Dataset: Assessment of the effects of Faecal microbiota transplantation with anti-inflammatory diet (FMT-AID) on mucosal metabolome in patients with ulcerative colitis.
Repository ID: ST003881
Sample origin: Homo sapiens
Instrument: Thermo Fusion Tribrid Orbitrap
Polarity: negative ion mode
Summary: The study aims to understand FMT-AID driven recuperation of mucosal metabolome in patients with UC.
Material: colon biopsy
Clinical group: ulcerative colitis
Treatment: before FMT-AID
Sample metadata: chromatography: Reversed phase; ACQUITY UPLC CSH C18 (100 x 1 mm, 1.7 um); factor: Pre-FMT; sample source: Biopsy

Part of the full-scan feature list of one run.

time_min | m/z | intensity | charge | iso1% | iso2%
8.25 | 788.351 | 1.5e4 | - | - | -
8.25 | 547.208 | 1.4e4 | - | - | -
8.25 | 403.234 | 1.4e4 | - | - | -
8.25 | 484.314 | 1.1e4 | - | - | -
8.28 | 612.816 | 3.7e4 | - | - | -
8.28 | 640.336 | 1.8e4 | - | - | -
8.28 | 390.240 | 1.7e4 | - | - | -
8.28 | 319.130 | 1.5e4 | - | - | -
8.28 | 112.999 | 1.2e4 | - | - | -
8.28 | 332.154 | 1.1e4 | - | - | -
8.28 | 183.005 | 1.0e4 | - | - | -
8.28 | 166.015 | 7.9e3 | - | - | -
8.28 | 174.987 | 7.4e3 | - | - | -
8.28 | 107.016 | 6.5e3 | - | - | -
8.31 | 409.091 | 8.4e4 | - | - | -
8.31 | 278.028 | 6.6e4 | - | - | -
8.31 | 149.061 | 6.5e4 | - | - | -
8.31 | 390.996 | 5.5e4 | - | - | -
8.31 | 121.066 | 4.5e4 | - | - | -
8.31 | 397.013 | 4.0e4 | - | - | -
8.31 | 292.976 | 3.9e4 | - | - | -
8.31 | 251.009 | 3.5e4 | - | - | -
8.31 | 289.039 | 3.5e4 | - | - | -
8.31 | 340.981 | 2.9e4 | - | - | -
8.31 | 207.030 | 2.3e4 | - | - | -
8.31 | 458.984 | 2.3e4 | - | - | -
8.31 | 302.065 | 9.6e3 | - | - | -
8.31 | 189.113 | 9.5e3 | - | - | -
8.34 | 555.351 | 3.2e4 | - | - | -
8.34 | 231.124 | 1.3e4 | - | - | -
8.34 | 355.104 | 9.9e3 | - | - | -
8.34 | 139.040 | 8.0e3 | - | - | -
8.37 | 337.123 | 6.0e4 | - | - | -
8.37 | 400.191 | 5.5e4 | - | - | -
8.37 | 432.181 | 5.0e4 | - | - | -
8.37 | 91.013 | 4.9e4 | - | - | -
8.37 | 515.218 | 3.5e4 | - | - | -
8.37 | 455.324 | 3.4e4 | - | - | -
8.37 | 354.204 | 2.2e4 | - | - | -
8.37 | 511.257 | 2.1e4 | - | - | -
8.37 | 193.020 | 1.5e4 | - | - | -
8.37 | 229.012 | 9.0e3 | - | - | -
8.37 | 455.098 | 8.5e3 | - | - | -
8.40 | 209.080 | 7.0e4 | - | - | -
8.40 | 585.253 | 1.4e4 | - | - | -
8.40 | 271.050 | 1.4e4 | - | - | -
8.40 | 130.929 | 1.1e4 | - | - | -
8.40 | 246.062 | 8.4e3 | - | - | -
8.40 | 512.346 | 8.3e3 | - | - | -
8.40 | 242.176 | 7.0e3 | - | - | -
8.43 | 267.044 | 5.1e4 | - | - | -
8.43 | 431.229 | 3.4e4 | - | - | -
8.43 | 817.484 | 2.1e4 | - | - | -
8.43 | 237.113 | 1.9e4 | - | - | -
8.43 | 751.874 | 1.7e4 | - | - | -
8.43 | 251.031 | 1.1e4 | - | - | -
8.43 | 166.059 | 7.4e3 | - | - | -
8.45 | 171.103 | 7.6e4 | - | - | -
8.45 | 381.107 | 4.4e4 | - | - | -
8.45 | 814.385 | 4.3e4 | 1 | 35 | -
8.45 | 90.994 | 4.1e4 | - | - | -
8.45 | 452.150 | 4.0e4 | - | - | -
8.45 | 243.124 | 2.1e4 | - | - | -
8.45 | 266.018 | 1.5e4 | - | - | -
8.45 | 241.073 | 1.2e4 | - | - | -
8.45 | 295.119 | 1.1e4 | - | - | -
8.45 | 203.129 | 9.4e3 | - | - | -
8.45 | 213.074 | 8.7e3 | - | - | -
8.45 | 137.036 | 7.0e3 | - | - | -
8.48 | 851.409 | 7.5e4 | 2 | 110 | -
8.48 | 542.226 | 4.0e4 | - | - | -
8.48 | 616.336 | 3.5e4 | - | - | -
8.48 | 211.098 | 2.2e4 | - | - | -
8.48 | 706.306 | 1.9e4 | - | - | -
8.48 | 289.129 | 1.5e4 | - | - | -
8.48 | 253.108 | 1.4e4 | - | - | -
8.48 | 169.014 | 1.2e4 | - | - | -
8.48 | 112.988 | 1.1e4 | - | - | -
8.48 | 529.234 | 1.1e4 | - | - | -
8.48 | 222.950 | 9.1e3 | - | - | -
8.48 | 202.072 | 8.7e3 | - | - | -
8.48 | 331.130 | 8.5e3 | - | - | -
8.48 | 270.971 | 6.4e3 | - | - | -
8.51 | 266.036 | 4.0e4 | - | - | -
8.51 | 560.346 | 2.2e4 | - | - | -
8.51 | 385.665 | 1.7e4 | - | - | -
8.51 | 794.320 | 1.4e4 | - | - | -
8.51 | 245.140 | 1.2e4 | - | - | -
8.51 | 268.955 | 1.2e4 | - | - | -
8.51 | 530.262 | 1.1e4 | - | - | -
8.51 | 179.071 | 1.0e4 | - | - | -
8.51 | 88.004 | 8.7e3 | - | - | -
8.51 | 323.125 | 8.0e3 | - | - | -
8.51 | 177.056 | 7.7e3 | - | - | -
8.51 | 73.029 | 6.4e3 | - | - | -
8.54 | 267.124 | 2.4e4 | - | - | -
8.54 | 162.056 | 2.2e4 | - | - | -
8.54 | 204.957 | 2.1e4 | - | - | -
8.54 | 267.546 | 1.4e4 | - | - | -
8.54 | 434.176 | 1.3e4 | - | - | -
